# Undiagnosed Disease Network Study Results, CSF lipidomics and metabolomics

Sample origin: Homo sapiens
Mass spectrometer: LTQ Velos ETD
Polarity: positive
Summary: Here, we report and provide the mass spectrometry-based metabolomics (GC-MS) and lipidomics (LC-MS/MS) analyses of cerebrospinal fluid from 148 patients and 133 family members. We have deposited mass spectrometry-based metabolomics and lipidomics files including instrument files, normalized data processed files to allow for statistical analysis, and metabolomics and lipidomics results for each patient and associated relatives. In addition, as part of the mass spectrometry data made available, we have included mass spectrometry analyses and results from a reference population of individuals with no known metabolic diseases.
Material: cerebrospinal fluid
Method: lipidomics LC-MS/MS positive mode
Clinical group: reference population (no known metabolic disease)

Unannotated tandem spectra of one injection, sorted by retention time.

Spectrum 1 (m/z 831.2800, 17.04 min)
#1 [184.071]=26
#2 [384.764]=9
#3 [425.078]=7
#4 [461.151]=6
#5 [523.488]=6
#6 [577.216]=12
#7 [601.174]=8
#8 [625.576]=6
#9 [640.138]=6
#10 [645.300]=8
#11 [647.579]=16
#12 [673.250]=8
#13 [681.209]=9
#14 [685.387]=7
#15 [689.418]=8
#16 [701.474]=16
#17 [711.668]=69
#18 [715.390]=7
#19 [730.240]=9
#20 [730.862]=6
#21 [743.284]=8
#22 [746.079]=14
#23 [749.113]=13
#24 [768.438]=6
#25 [770.583]=15
#26 [771.531]=100
#27 [772.576]=29
#28 [773.317]=14
#29 [785.414]=6
#30 [787.467]=13
#31 [788.816]=16
#32 [795.434]=10
#33 [799.446]=8
#34 [812.990]=22
#35 [813.843]=30
#36 [814.527]=9

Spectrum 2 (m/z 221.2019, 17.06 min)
#1 [133.117]=7
#2 [134.956]=4
#3 [137.171]=4
#4 [162.173]=6
#5 [163.122]=24
#6 [164.881]=14
#7 [180.061]=5
#8 [203.155]=100
#9 [204.114]=13

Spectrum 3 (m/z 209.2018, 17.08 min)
#1 [113.137]=7
#2 [138.183]=5
#3 [139.143]=28
#4 [149.165]=46
#5 [151.168]=16
#6 [152.194]=30
#7 [166.133]=6
#8 [167.105]=38
#9 [191.129]=100

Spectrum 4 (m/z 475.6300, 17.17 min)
#1 [149.024]=8
#2 [156.139]=100
#3 [175.156]=5

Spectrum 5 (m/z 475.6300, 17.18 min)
#1 [85.089]=21
#2 [99.083]=34
#3 [113.136]=19
#4 [141.096]=51
#5 [149.073]=4
#6 [155.198]=34
#7 [156.129]=100
#8 [157.111]=5
#9 [169.131]=29
#10 [192.141]=19
#11 [289.077]=60
#12 [303.195]=41
#13 [307.189]=27
#14 [316.252]=4
#15 [317.260]=47
#16 [321.124]=18
#17 [325.347]=29
#18 [335.277]=20
#19 [361.420]=10
#20 [387.131]=8
#21 [391.097]=4
#22 [415.139]=7
#23 [416.213]=5
#24 [417.194]=7
#25 [419.229]=10
#26 [431.005]=4
#27 [457.264]=27
#28 [458.303]=10
#29 [459.302]=5

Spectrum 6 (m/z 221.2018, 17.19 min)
#1 [95.096]=8
#2 [123.036]=5
#3 [125.091]=8
#4 [147.090]=4
#5 [161.116]=24
#6 [162.101]=12
#7 [165.141]=15
#8 [175.094]=27
#9 [179.157]=20
#10 [193.205]=19
#11 [203.109]=100
#12 [204.184]=14

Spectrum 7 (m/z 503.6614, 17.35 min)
#1 [102.092]=1
#2 [123.117]=1
#3 [184.170]=1
#4 [503.663]=100

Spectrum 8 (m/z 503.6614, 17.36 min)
#1 [184.193]=7
#2 [402.834]=100
#3 [404.261]=19

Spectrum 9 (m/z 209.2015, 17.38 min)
#1 [124.076]=10
#2 [149.134]=44
#3 [152.177]=34
#4 [163.186]=8
#5 [165.208]=4
#6 [166.204]=10
#7 [167.161]=30
#8 [181.201]=5
#9 [191.141]=100
#10 [192.156]=24

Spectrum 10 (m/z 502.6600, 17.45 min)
#1 [109.024]=13
#2 [123.117]=100
#3 [166.074]=12
#4 [183.099]=13
#5 [184.170]=57
#6 [459.325]=11
#7 [498.763]=10

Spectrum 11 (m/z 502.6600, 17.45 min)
#1 [361.685]=21
#2 [401.673]=100

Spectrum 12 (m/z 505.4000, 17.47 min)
#1 [504.440]=1
#2 [504.475]=1
#3 [504.507]=1
#4 [504.543]=1
#5 [504.666]=100
#6 [504.784]=1
#7 [504.816]=1
#8 [504.852]=1
#9 [504.922]=1
#10 [505.669]=17

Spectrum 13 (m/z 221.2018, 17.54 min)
#1 [123.115]=1
#2 [124.978]=1
#3 [147.121]=1
#4 [161.096]=4
#5 [162.008]=1
#6 [163.137]=2
#7 [165.159]=2
#8 [175.213]=3
#9 [177.176]=2
#10 [179.176]=3
#11 [193.101]=3
#12 [203.206]=14
#13 [204.198]=2
#14 [221.202]=100

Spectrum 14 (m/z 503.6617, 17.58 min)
#1 [123.006]=1
#2 [123.117]=3
#3 [139.886]=1
#4 [233.890]=1
#5 [301.236]=1
#6 [393.248]=2
#7 [420.221]=1
#8 [503.662]=100

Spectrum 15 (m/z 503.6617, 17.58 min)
#1 [329.316]=11
#2 [354.147]=9
#3 [389.447]=10
#4 [418.992]=28
#5 [427.384]=24
#6 [430.495]=22
#7 [445.245]=37
#8 [446.455]=27
#9 [447.512]=88
#10 [448.781]=62
#11 [449.809]=13
#12 [453.284]=9
#13 [461.225]=15
#14 [469.264]=19
#15 [484.201]=9
#16 [486.462]=58
#17 [487.355]=100
#18 [496.741]=17

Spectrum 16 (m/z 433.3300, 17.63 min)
#1 [85.058]=40
#2 [99.097]=18
#3 [127.072]=63
#4 [141.070]=71
#5 [148.972]=19
#6 [275.133]=100
#7 [289.090]=98
#8 [293.210]=27
#9 [307.250]=18
#10 [320.991]=9
#11 [322.937]=7
#12 [345.134]=5
#13 [373.208]=6
#14 [375.174]=5
#15 [389.119]=6
#16 [397.270]=5
#17 [398.165]=5
#18 [415.261]=24
#19 [416.267]=20

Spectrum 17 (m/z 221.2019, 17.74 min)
#1 [109.130]=5
#2 [123.156]=8
#3 [124.158]=5
#4 [125.155]=7
#5 [133.139]=12
#6 [149.127]=6
#7 [151.200]=9
#8 [161.143]=17
#9 [161.995]=10
#10 [163.177]=13
#11 [165.145]=14
#12 [175.101]=28
#13 [177.166]=9
#14 [179.136]=12
#15 [193.248]=21
#16 [203.133]=100

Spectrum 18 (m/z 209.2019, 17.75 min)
#1 [113.131]=6
#2 [124.096]=13
#3 [139.171]=38
#4 [149.047]=51
#5 [151.197]=14
#6 [152.102]=39
#7 [166.160]=10
#8 [167.101]=47
#9 [181.192]=8
#10 [191.095]=100

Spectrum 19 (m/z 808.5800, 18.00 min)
#1 [184.075]=100
#2 [185.033]=22
#3 [186.038]=7

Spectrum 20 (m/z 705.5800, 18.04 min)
#1 [184.074]=100
#2 [185.077]=25
#3 [186.078]=11

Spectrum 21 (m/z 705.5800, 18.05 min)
#1 [184.070]=100
#2 [185.038]=28
#3 [186.069]=8
#4 [686.651]=6
#5 [687.667]=10

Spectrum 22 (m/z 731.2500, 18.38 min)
#1 [184.079]=52
#2 [185.049]=8
#3 [237.098]=12
#4 [238.090]=5
#5 [681.397]=36
#6 [682.221]=100
#7 [712.600]=7

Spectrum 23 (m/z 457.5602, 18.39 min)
#1 [120.982]=100
#2 [397.225]=6
#3 [439.342]=6

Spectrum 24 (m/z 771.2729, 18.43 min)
#1 [162.956]=100
#2 [184.074]=74
#3 [197.051]=5
#4 [248.262]=5
#5 [281.724]=5
#6 [287.253]=4
#7 [293.172]=5
#8 [373.405]=5
#9 [426.464]=6
#10 [531.712]=5
#11 [549.491]=12
#12 [629.199]=5
#13 [711.430]=34
#14 [712.441]=17

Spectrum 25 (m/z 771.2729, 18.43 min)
#1 [711.464]=100
#2 [712.444]=49

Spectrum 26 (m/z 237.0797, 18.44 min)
#1 [104.098]=4
#2 [109.135]=1
#3 [123.165]=1
#4 [135.149]=1
#5 [137.104]=1
#6 [138.161]=2
#7 [140.136]=1
#8 [149.117]=1
#9 [152.125]=1
#10 [159.183]=1
#11 [166.147]=1
#12 [177.207]=2
#13 [179.099]=3
#14 [191.179]=2
#15 [195.201]=1
#16 [201.186]=1
#17 [218.248]=1
#18 [219.189]=13
#19 [220.219]=2
#20 [237.077]=100

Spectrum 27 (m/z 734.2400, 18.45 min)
#1 [184.098]=67
#2 [185.057]=12
#3 [684.402]=13
#4 [685.272]=100

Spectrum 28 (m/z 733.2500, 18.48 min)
#1 [184.068]=100
#2 [185.033]=5
#3 [683.271]=12
#4 [684.177]=82

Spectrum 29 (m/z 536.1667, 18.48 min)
#1 [147.066]=15
#2 [149.046]=51
#3 [167.056]=6
#4 [221.085]=15
#5 [223.065]=10
#6 [225.044]=4
#7 [239.096]=4
#8 [281.052]=100
#9 [299.063]=69
#10 [326.967]=14
#11 [341.019]=16
#12 [344.978]=19
#13 [359.030]=11
#14 [415.039]=44

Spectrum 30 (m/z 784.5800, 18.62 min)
#1 [184.041]=100
#2 [185.040]=26
#3 [186.032]=10

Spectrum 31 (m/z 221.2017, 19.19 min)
#1 [111.076]=6
#2 [113.141]=10
#3 [137.169]=4
#4 [151.139]=4
#5 [161.167]=13
#6 [161.978]=8
#7 [163.174]=13
#8 [164.968]=7
#9 [175.194]=21
#10 [177.128]=14
#11 [179.199]=19
#12 [193.193]=9
#13 [203.128]=100
#14 [204.235]=18

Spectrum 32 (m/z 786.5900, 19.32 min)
#1 [184.039]=100
#2 [185.054]=26
#3 [186.065]=10
#4 [727.657]=7

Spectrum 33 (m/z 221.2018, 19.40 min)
#1 [125.117]=10
#2 [136.131]=8
#3 [149.191]=7
#4 [151.174]=8
#5 [163.121]=32
#6 [165.127]=26
#7 [173.211]=6
#8 [175.205]=16
#9 [177.177]=8
#10 [203.143]=100
#11 [204.188]=21

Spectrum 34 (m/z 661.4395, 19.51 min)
#1 [493.252]=24
#2 [549.315]=87
#3 [605.378]=100
#4 [661.440]=48

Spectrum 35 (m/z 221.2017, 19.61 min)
#1 [111.086]=8
#2 [125.135]=9
#3 [163.182]=18
#4 [175.186]=22
#5 [179.152]=21
#6 [193.244]=15
#7 [203.053]=100
#8 [204.140]=11

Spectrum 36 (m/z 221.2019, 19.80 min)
#1 [109.112]=8
#2 [113.141]=6
#3 [136.133]=7
#4 [147.071]=13
#5 [161.089]=25
#6 [162.073]=17
#7 [163.196]=31
#8 [173.088]=5
#9 [175.167]=24
#10 [177.128]=8
#11 [179.199]=16
#12 [203.205]=100
#13 [204.194]=32
#14 [206.231]=8

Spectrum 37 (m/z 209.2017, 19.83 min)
#1 [100.126]=19
#2 [124.160]=19
#3 [149.029]=52
#4 [152.130]=57
#5 [153.099]=18
#6 [163.131]=10
#7 [167.163]=42
#8 [181.185]=8
#9 [182.219]=70
#10 [191.112]=100
#11 [192.238]=22

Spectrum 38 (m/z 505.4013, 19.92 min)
#1 [109.119]=6
#2 [209.085]=5
#3 [269.091]=5
#4 [279.283]=7
#5 [285.120]=5
#6 [292.978]=5
#7 [297.373]=5
#8 [313.185]=9
#9 [317.129]=5
#10 [351.044]=5
#11 [371.318]=5
#12 [385.245]=8
#13 [400.283]=5
#14 [404.408]=6
#15 [407.307]=6
#16 [408.460]=7
#17 [417.179]=11
#18 [420.132]=7
#19 [421.069]=5
#20 [428.423]=7
#21 [431.113]=10
#22 [445.263]=27
#23 [446.480]=15
#24 [447.285]=34
#25 [448.149]=9
#26 [449.287]=6
#27 [459.268]=16
#28 [461.013]=7
#29 [469.256]=13
#30 [470.302]=6
#31 [473.038]=9
#32 [487.350]=100
#33 [488.303]=57
#34 [496.865]=77
#35 [497.469]=35
#36 [500.036]=4

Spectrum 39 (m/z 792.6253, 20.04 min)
#1 [104.107]=24
#2 [184.074]=100
#3 [262.253]=9
#4 [478.330]=16
#5 [774.587]=6

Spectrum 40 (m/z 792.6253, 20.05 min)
#1 [184.062]=16
#2 [478.355]=28
#3 [612.768]=19
#4 [651.626]=24
#5 [664.186]=9
#6 [665.074]=4
#7 [733.602]=41
#8 [734.652]=35
#9 [762.938]=7
#10 [774.689]=100
#11 [775.713]=8
#12 [792.637]=42
